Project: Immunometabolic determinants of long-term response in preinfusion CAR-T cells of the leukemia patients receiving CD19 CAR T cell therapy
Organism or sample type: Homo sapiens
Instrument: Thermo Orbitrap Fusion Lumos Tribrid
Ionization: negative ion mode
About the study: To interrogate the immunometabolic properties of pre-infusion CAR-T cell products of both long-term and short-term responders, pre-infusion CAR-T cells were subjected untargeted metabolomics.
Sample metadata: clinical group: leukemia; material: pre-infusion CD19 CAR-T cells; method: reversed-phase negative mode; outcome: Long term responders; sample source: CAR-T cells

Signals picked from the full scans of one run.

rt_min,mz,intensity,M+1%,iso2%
11.31,645.021,5.5e4,-,-
11.32,201.684,2.9e5,-,-
11.32,201.908,5.7e4,-,-
11.32,202.250,5.4e4,-,-
11.32,202.074,5.1e4,-,-
11.32,178.292,5.0e4,-,-
11.36,611.036,4.7e4,-,-
11.36,804.577,4.6e4,-,-
11.36,541.031,4.4e4,-,-
11.36,591.010,4.2e4,-,-
11.38,118.927,8.2e4,-,-
11.39,201.687,3.3e5,-,-
11.39,202.106,3.0e5,-,-
11.39,201.999,2.5e5,-,-
11.39,202.050,2.3e5,-,-
11.39,808.286,1.3e5,-,-
11.43,698.912,6.4e4,-,-
11.44,282.982,4.2e4,-,-
11.46,201.908,7.3e4,-,-
11.46,520.987,4.6e4,-,-
11.48,202.122,5.6e4,-,-
11.49,201.682,1.5e5,-,-
11.49,202.045,1.2e5,-,-
11.51,202.112,1.9e5,-,-
11.51,808.313,1.7e5,-,-
11.51,201.073,8.4e4,-,-
11.52,265.148,5.0e4,-,-
11.53,897.598,9.3e4,-,-
11.53,851.594,8.7e4,-,-
11.53,687.009,8.2e4,-,-
11.53,815.034,6.4e4,-,-
11.53,857.040,5.9e4,-,-
11.53,631.004,5.6e4,-,-
11.53,747.011,5.5e4,-,-
11.53,534.984,5.4e4,-,-
11.53,462.985,5.2e4,-,-
11.53,216.854,5.2e4,-,-
11.53,410.163,5.1e4,-,-
11.53,523.022,4.8e4,-,-
11.53,219.006,4.6e4,-,-
11.53,797.044,4.5e4,-,-
11.53,682.997,4.5e4,-,-
11.55,609.019,5.3e4,-,-
11.56,118.927,9.8e4,-,-
11.57,541.013,5.5e4,-,-
11.57,595.411,4.2e4,-,-
11.57,255.027,4.2e4,-,-
11.59,808.286,1.2e5,-,-
11.59,200.860,8.7e4,-,-
11.59,529.032,5.3e4,-,-
11.59,198.984,4.8e4,-,-
11.60,101.934,2.4e5,-,-
11.62,202.034,1.5e5,-,-
11.62,729.020,7.8e4,-,-
11.63,593.411,3.2e5,42,-
11.63,574.997,6.2e4,-,-
11.63,809.028,5.7e4,-,-
11.63,285.018,4.9e4,-,-
11.64,761.023,8.5e4,-,-
11.64,697.013,8.3e4,-,-
11.64,779.015,7.0e4,-,-
11.64,743.034,6.2e4,-,-
11.64,558.984,6.2e4,-,-
11.64,379.216,5.6e4,-,-
11.64,520.987,5.6e4,-,-
11.64,643.004,5.2e4,-,-
11.65,829.013,5.7e4,-,-
11.66,733.031,7.0e4,-,-
11.66,682.997,6.1e4,-,-
11.66,589.014,6.0e4,-,-
11.66,573.021,5.6e4,-,-
11.66,569.007,5.4e4,-,-
11.66,588.993,5.3e4,-,-
11.67,611.016,5.5e4,-,-
11.67,399.027,5.5e4,-,-
11.67,457.032,5.0e4,-,-
11.68,127.001,8.6e4,-,-
11.69,201.999,1.8e5,-,-
11.69,663.012,5.1e4,-,-
11.69,552.993,4.5e4,-,-
11.70,590.990,7.0e4,-,-
11.70,451.040,6.3e4,-,-
11.70,481.031,5.0e4,-,-
11.71,655.004,7.5e4,-,-
11.71,843.026,6.5e4,-,-
11.71,174.999,6.5e4,-,-
11.71,783.027,5.5e4,-,-
11.71,556.988,5.0e4,-,-
11.71,129.020,5.0e4,-,-
11.72,751.020,6.7e4,-,-
11.74,223.020,6.6e4,-,-
11.74,252.975,6.3e4,-,-
11.74,139.001,6.0e4,-,-
11.74,510.985,5.7e4,-,-
11.75,262.979,9.8e4,-,-
11.75,211.000,9.4e4,-,-
11.75,440.982,5.6e4,-,-
11.75,252.991,9.4e4,-,-
11.76,161.011,2.6e5,-,-
11.76,186.983,2.5e5,-,-
11.76,334.997,2.5e5,-,-
11.76,208.984,2.5e5,-,-
11.76,355.021,2.2e5,-,-
11.76,375.009,2.0e5,-,-
11.76,178.292,1.8e5,-,-
11.76,306.985,1.8e5,-,-
11.76,289.011,1.8e5,-,-
11.76,301.011,1.8e5,-,-
11.76,302.992,1.7e5,-,-
11.76,543.011,1.7e5,-,-
11.76,128.997,1.6e5,-,-
11.76,337.011,1.4e5,-,-
11.76,132.991,1.3e5,-,-
11.76,327.009,1.1e5,-,-
11.76,507.030,1.1e5,-,-
11.76,564.994,1.0e5,-,-
11.77,260.983,3.1e5,-,-
11.77,304.987,3.1e5,-,-
11.77,319.003,2.9e5,-,-
11.77,406.998,2.9e5,-,-
11.77,471.010,2.9e5,-,-
11.77,298.996,2.8e5,-,-
11.77,332.999,2.8e5,-,-
11.77,348.993,2.6e5,-,-
11.77,241.011,2.6e5,-,-
11.77,383.015,2.5e5,-,-
11.77,363.009,2.5e5,-,-
11.77,432.995,2.3e5,-,-
11.77,365.006,2.2e5,-,-
11.77,214.994,2.2e5,-,-
11.77,233.005,2.1e5,-,-
11.77,497.008,2.1e5,-,-
11.77,461.007,2.1e5,-,-
11.77,152.997,2.0e5,-,-
11.77,405.000,2.0e5,-,-
11.77,463.023,2.0e5,-,-
11.77,492.995,1.9e5,-,-
11.77,288.993,1.9e5,-,-
11.77,190.994,1.9e5,-,-
11.77,412.989,1.8e5,-,-
11.77,475.004,1.8e5,-,-
11.77,487.004,1.7e5,-,-
11.77,395.015,1.7e5,-,-
11.77,222.984,1.7e5,-,-
11.77,262.994,1.7e5,-,-
11.77,329.006,1.7e5,-,-
11.77,467.015,1.7e5,-,-
11.77,296.998,1.6e5,-,-
11.77,223.000,1.6e5,-,-
11.77,229.901,1.6e5,-,-
11.77,284.981,1.6e5,-,-
11.77,525.020,1.6e5,-,-
11.77,135.971,1.6e5,-,-
11.77,313.011,1.6e5,-,-
11.77,210.986,1.6e5,-,-
11.77,387.009,1.6e5,-,-
11.77,212.998,1.6e5,-,-
11.77,494.993,1.5e5,-,-
11.77,519.010,1.5e5,-,-
11.77,267.007,1.5e5,-,-
11.77,271.001,1.4e5,-,-
11.77,287.013,1.4e5,-,-
11.77,605.006,1.3e5,-,-
11.77,188.998,1.3e5,-,-
11.77,293.005,1.3e5,-,-
11.77,238.995,1.3e5,-,-
11.77,116.996,1.3e5,-,-
11.77,258.982,1.2e5,-,-
11.77,178.994,1.2e5,-,-
11.77,517.033,1.1e5,-,-
11.77,353.025,1.1e5,-,-
11.77,509.026,1.1e5,-,-
11.77,146.000,1.1e5,-,-
11.77,332.983,1.0e5,-,-
11.78,431.016,3.3e5,-,-
11.78,401.006,3.2e5,-,-
11.78,384.995,3.1e5,-,-
11.78,481.014,3.0e5,-,-
11.78,339.008,3.0e5,-,-
11.78,374.991,2.9e5,-,-
11.78,463.004,2.9e5,-,-
11.78,231.944,2.7e5,-,-
11.78,501.001,2.7e5,-,-
11.78,328.987,2.7e5,-,-
11.78,513.020,2.6e5,-,-
11.78,430.997,2.6e5,-,-
11.78,421.013,2.5e5,-,-
11.78,278.989,2.4e5,-,-
11.78,468.994,2.4e5,-,-
11.78,186.999,2.4e5,-,-
11.78,521.008,2.4e5,-,-
11.78,523.004,2.4e5,-,-
11.78,429.001,2.3e5,-,-
11.78,331.002,2.2e5,-,-
11.78,477.001,2.2e5,-,-
11.78,236.996,2.1e5,-,-
11.78,396.994,2.1e5,-,-
11.78,503.017,2.1e5,-,-
11.78,400.988,2.1e5,-,-
11.78,201.073,2.1e5,-,-
11.78,533.008,2.1e5,-,-
11.78,343.002,2.1e5,-,-
11.78,378.985,2.0e5,-,-
11.78,161.914,2.0e5,-,-
11.78,563.017,2.0e5,-,-
11.78,489.001,2.0e5,-,-
11.78,571.005,2.0e5,-,-
11.78,349.013,2.0e5,-,-
11.78,320.999,1.9e5,-,-
11.78,355.002,1.9e5,-,-
11.78,565.013,1.9e5,-,-
11.78,154.993,1.9e5,-,-
11.78,497.026,1.9e5,-,-
11.78,257.006,1.8e5,-,-
11.78,224.996,1.8e5,-,-
11.78,417.018,1.8e5,-,-
11.78,491.017,1.8e5,-,-
11.78,482.992,1.8e5,-,-
11.78,474.985,1.7e5,-,-
11.78,346.997,1.7e5,-,-
11.78,158.988,1.7e5,-,-
11.78,477.019,1.7e5,-,-
11.78,387.027,1.7e5,-,-
11.78,495.029,1.6e5,-,-
11.78,265.011,1.6e5,-,-
11.78,231.006,1.6e5,-,-
11.78,645.021,1.6e5,-,-
11.78,585.021,1.6e5,-,-
11.78,485.026,1.6e5,-,-
11.78,334.978,1.6e5,-,-
11.78,260.998,1.5e5,-,-
11.78,283.138,1.5e5,-,-
11.78,419.016,1.5e5,-,-
11.78,469.013,1.5e5,-,-
11.78,539.018,1.5e5,-,-
11.78,429.019,1.5e5,-,-
11.78,511.023,1.5e5,-,-
11.78,695.019,1.4e5,-,-
11.78,197.004,1.4e5,-,-
11.78,523.023,1.4e5,-,-
11.78,403.022,1.4e5,-,-
11.78,245.003,1.4e5,-,-
11.78,625.014,1.4e5,-,-
11.78,269.004,1.4e5,-,-
11.78,569.026,1.4e5,-,-
11.78,603.012,1.4e5,-,-
11.78,540.995,1.4e5,-,-
11.78,573.021,1.4e5,-,-
11.78,331.022,1.3e5,-,-
11.78,519.028,1.3e5,-,-
11.78,489.020,1.3e5,-,-
11.78,335.015,1.3e5,-,-
11.78,627.031,1.3e5,-,-
11.78,486.985,1.3e5,-,-
11.78,499.023,1.3e5,-,-
11.78,527.036,1.2e5,-,-
11.78,557.027,1.2e5,-,-
11.78,528.994,1.2e5,-,-
11.78,498.985,1.2e5,-,-
11.78,529.032,1.2e5,-,-
11.78,185.912,1.2e5,-,-
11.78,549.020,1.2e5,-,-
11.78,365.024,1.1e5,-,-
11.78,359.016,1.1e5,-,-
11.78,501.037,1.1e5,-,-
11.78,451.022,1.1e5,-,-
11.78,520.988,1.1e5,-,-
11.78,566.991,1.1e5,-,-
11.78,420.978,1.1e5,-,-
11.78,357.017,1.0e5,-,-
11.78,279.008,1.0e5,-,-
11.78,372.976,1.0e5,-,-
11.78,479.035,9.8e4,-,-
11.78,486.878,9.3e4,-,-
11.78,297.018,9.0e4,-,-
11.78,299.014,9.0e4,-,-
11.78,406.980,9.0e4,-,-
11.78,592.987,8.5e4,-,-
11.78,531.031,8.0e4,-,-
11.79,367.004,3.1e5,-,-
11.79,405.018,3.1e5,-,-
11.79,399.010,3.0e5,-,-
11.79,439.004,2.8e5,-,-
11.79,381.000,2.6e5,-,-
11.79,415.004,2.6e5,-,-
11.79,393.000,2.5e5,-,-
11.79,310.996,2.4e5,-,-
11.79,485.007,2.4e5,-,-
11.79,234.984,2.3e5,-,-
11.79,447.010,2.3e5,-,-
11.79,318.984,2.3e5,-,-
11.79,410.991,2.3e5,-,-
11.79,344.982,2.2e5,-,-
11.79,453.019,2.2e5,-,-
11.79,353.005,2.0e5,-,-
11.79,442.997,2.0e5,-,-
11.79,317.006,2.0e5,-,-
11.79,379.003,2.0e5,-,-
11.79,240.991,2.0e5,-,-
11.79,296.981,2.0e5,-,-
11.79,397.013,2.0e5,-,-
11.79,457.013,2.0e5,-,-
11.79,201.000,1.9e5,-,-
11.79,364.988,1.9e5,-,-
11.79,342.985,1.9e5,-,-
11.79,377.006,1.8e5,-,-
11.79,437.007,1.8e5,-,-
11.79,385.012,1.7e5,-,-
11.79,475.023,1.5e5,-,-
11.79,438.986,1.5e5,-,-
11.79,597.021,1.4e5,-,-
11.79,496.989,1.4e5,-,-
11.79,361.012,1.4e5,-,-
11.79,235.000,1.4e5,-,-
11.79,435.028,1.3e5,-,-
11.79,504.995,1.2e5,-,-
11.79,191.014,1.2e5,-,-
11.79,577.033,1.2e5,-,-
11.79,175.000,1.2e5,-,-
11.79,345.017,1.1e5,-,-
11.79,647.017,1.1e5,-,-
11.79,159.008,9.6e4,-,-
11.79,379.021,9.3e4,-,-
11.79,173.004,8.8e4,-,-
11.79,310.980,8.6e4,-,-
11.79,384.977,8.4e4,-,-
11.79,598.997,8.1e4,-,-
11.80,307.002,3.3e5,-,-
11.80,433.013,3.1e5,-,-
11.80,376.988,2.9e5,-,-
11.80,323.014,2.9e5,-,-
11.80,350.990,2.8e5,-,-
11.80,283.002,2.8e5,-,-
11.80,382.997,2.8e5,-,-
11.80,427.004,2.7e5,-,-
11.80,220.985,2.7e5,-,-
11.80,294.984,2.7e5,-,-
11.80,264.991,2.6e5,-,-
11.80,483.010,2.6e5,-,-
11.80,118.005,2.5e5,-,-
11.80,403.003,2.4e5,-,-
11.80,413.006,2.4e5,-,-
11.80,360.994,2.4e5,-,-
11.80,465.001,2.4e5,-,-
11.80,352.988,2.3e5,-,-
11.80,366.985,2.2e5,-,-
11.80,286.996,2.2e5,-,-
11.80,394.998,2.2e5,-,-
11.80,420.995,2.1e5,-,-
11.80,315.009,2.1e5,-,-
11.80,453.000,2.0e5,-,-
11.80,284.998,2.0e5,-,-
11.80,402.985,1.9e5,-,-
11.80,425.006,1.9e5,-,-
11.80,459.011,1.9e5,-,-
11.80,322.996,1.8e5,-,-
11.80,405.001,1.8e5,-,-
11.80,507.011,1.7e5,-,-
11.80,305.004,1.7e5,-,-
11.80,414.986,1.6e5,-,-
11.80,314.991,1.6e5,-,-
11.80,422.992,1.6e5,-,-
11.80,407.015,1.6e5,-,-
11.80,362.991,1.5e5,-,-
11.80,469.031,1.5e5,-,-
11.80,305.024,1.5e5,-,-
11.80,390.986,1.4e5,-,-
11.80,252.991,1.4e5,-,-
11.80,272.981,1.4e5,-,-
11.80,464.983,1.3e5,-,-
11.80,575.017,1.3e5,-,-
11.80,427.022,1.3e5,-,-
11.80,439.022,1.1e5,-,-
11.80,367.021,1.1e5,-,-
11.80,168.993,1.0e5,-,-
11.80,576.994,9.4e4,-,-
11.81,418.997,3.3e5,-,-
11.81,441.000,3.2e5,-,-
11.81,423.009,3.2e5,-,-
11.81,449.007,3.0e5,-,-
11.81,246.984,2.9e5,-,-
11.81,236.980,2.9e5,-,-
11.81,499.005,2.4e5,-,-
11.81,398.991,2.3e5,-,-
11.81,180.976,2.2e5,-,-
11.81,371.016,2.1e5,-,-
11.81,448.989,2.0e5,-,-
11.81,316.922,1.9e5,-,-
11.81,273.017,1.9e5,-,-
11.81,535.004,1.8e5,-,-
11.81,250.979,1.8e5,-,-
11.81,272.998,1.8e5,-,-
11.81,281.005,1.8e5,-,-
11.81,381.019,1.8e5,-,-
11.81,415.022,1.7e5,-,-
11.81,292.988,1.7e5,-,-
11.81,345.000,1.7e5,-,-
11.81,529.014,1.7e5,-,-
11.81,256.987,1.6e5,-,-
11.81,595.024,1.6e5,-,-
